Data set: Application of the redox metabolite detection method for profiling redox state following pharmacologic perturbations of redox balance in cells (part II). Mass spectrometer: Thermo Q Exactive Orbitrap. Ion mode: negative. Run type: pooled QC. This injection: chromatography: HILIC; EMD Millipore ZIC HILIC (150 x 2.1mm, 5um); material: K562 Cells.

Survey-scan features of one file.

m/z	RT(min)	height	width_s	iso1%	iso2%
260.849	0.08	2.9e4	19	-	-
184.938	0.08	2.7e4	6	-	-
149.061	0.08	2.6e4	9	-	-
112.040	0.08	2.3e4	6	-	-
272.883	0.10	3.6e4	15	-	-
315.894	0.10	3.1e4	7	-	-
212.075	0.10	2.6e4	28	-	-
403.265	0.10	2.2e4	6	-	-
313.175	0.10	2.1e4	9	-	-
82.030	0.13	3.4e4	87	-	-
133.945	0.15	3.2e4	15	-	-
300.841	0.15	2.6e4	9	-	-
139.938	0.18	2.8e4	12	-	-
127.040	0.18	2.7e4	18	-	-
125.061	0.18	2.6e4	16	-	-
238.913	0.18	2.2e4	9	-	-
173.082	0.20	3.5e4	30	-	-
140.072	0.20	2.2e4	7	-	-
207.103	0.20	2.2e4	36	-	-
182.989	0.23	2.8e4	10	-	-
139.911	0.23	2.1e4	16	-	-
272.019	0.25	7.3e4	51	-	-
143.035	0.25	4.0e4	18	-	-
96.009	0.25	2.3e4	28	-	-
490.874	0.25	2.3e4	6	-	-
194.940	0.25	2.3e4	6	-	-
93.019	0.28	2.6e4	9	-	-
116.035	0.28	2.4e4	19	-	-
83.014	0.28	2.3e4	18	-	-
101.981	0.28	2.3e4	15	-	-
206.163	0.28	2.3e4	22	-	-
123.056	0.28	2.3e4	12	-	-
103.040	0.30	3.1e4	30	-	-
213.150	0.30	2.5e4	48	-	-
197.155	0.33	3.1e4	6	-	-
93.018	0.33	2.7e4	22	-	-
112.988	0.33	2.6e4	13	-	-
295.207	0.33	2.4e4	5	-	-
299.099	0.33	2.2e4	18	-	-
126.031	0.35	2.4e4	12	-	-
252.091	0.35	2.2e4	6	-	-
139.077	0.38	2.3e4	7	-	-
360.889	0.38	2.3e4	24	-	-
173.046	0.40	2.2e4	10	-	-
180.989	0.40	2.2e4	22	-	-
356.998	0.40	2.2e4	6	-	-
250.152	0.40	2.1e4	63	-	-
328.925	0.43	2.2e4	24	-	-
198.990	0.45	4.2e4	31	-	-
151.077	0.45	2.7e4	22	-	-
133.945	0.45	2.5e4	6	-	-
395.152	0.45	2.4e4	16	-	-
145.014	0.48	2.8e4	86	-	-
99.045	0.48	2.7e4	27	-	-
352.895	0.48	2.6e4	18	-	-
112.040	0.48	2.4e4	12	-	-
118.952	0.48	2.4e4	7	-	-
80.012	0.50	3.2e4	10	-	-
112.988	0.50	2.5e4	24	-	-
124.040	0.50	2.3e4	15	-	-
145.087	0.50	2.2e4	7	-	-
173.118	0.53	2.9e4	9	-	-
223.077	0.53	2.7e4	7	-	-
225.161	0.53	2.3e4	22	-	-
125.024	0.53	2.2e4	6	-	-
320.896	0.55	3.7e4	16	-	-
174.041	0.55	2.9e4	6	-	-
133.014	0.55	2.5e4	7	-	-
182.989	0.55	2.4e4	21	-	-
262.908	0.58	2.4e4	13	-	-
206.163	0.60	3.1e4	10	-	-
209.091	0.60	2.6e4	25	-	-
379.882	0.60	2.3e4	9	-	-
313.079	0.60	2.3e4	9	-	-
206.937	0.60	2.2e4	12	-	-
483.947	0.60	2.2e4	42	-	-
105.936	0.63	5.4e4	49	-	-
167.005	0.63	4.7e4	67	-	-
259.106	0.63	3.4e4	7	-	-
93.019	0.63	2.4e4	6	-	-
141.056	0.63	2.2e4	9	-	-
192.103	0.63	2.2e4	25	-	-
198.954	0.65	3.5e4	49	-	-
254.076	0.65	2.5e4	19	-	-
194.940	0.65	2.2e4	6	-	-
298.047	0.68	2.9e4	6	-	-
258.921	0.68	2.5e4	18	-	-
220.887	0.68	2.2e4	12	-	-
127.040	0.68	2.2e4	21	-	-
355.188	0.70	5.6e4	31	-	-
142.051	0.70	2.5e4	22	-	-
275.013	0.70	2.4e4	6	-	-
156.067	0.73	2.9e4	53	-	-
143.035	0.73	2.5e4	27	-	-
328.156	0.73	2.3e4	6	-	-
123.902	0.75	4.7e4	54	-	-
273.076	0.75	2.5e4	9	-	-
313.910	0.78	4.6e4	23	-	-
273.917	0.78	4.5e4	35	-	-
126.031	0.78	2.4e4	24	-	-
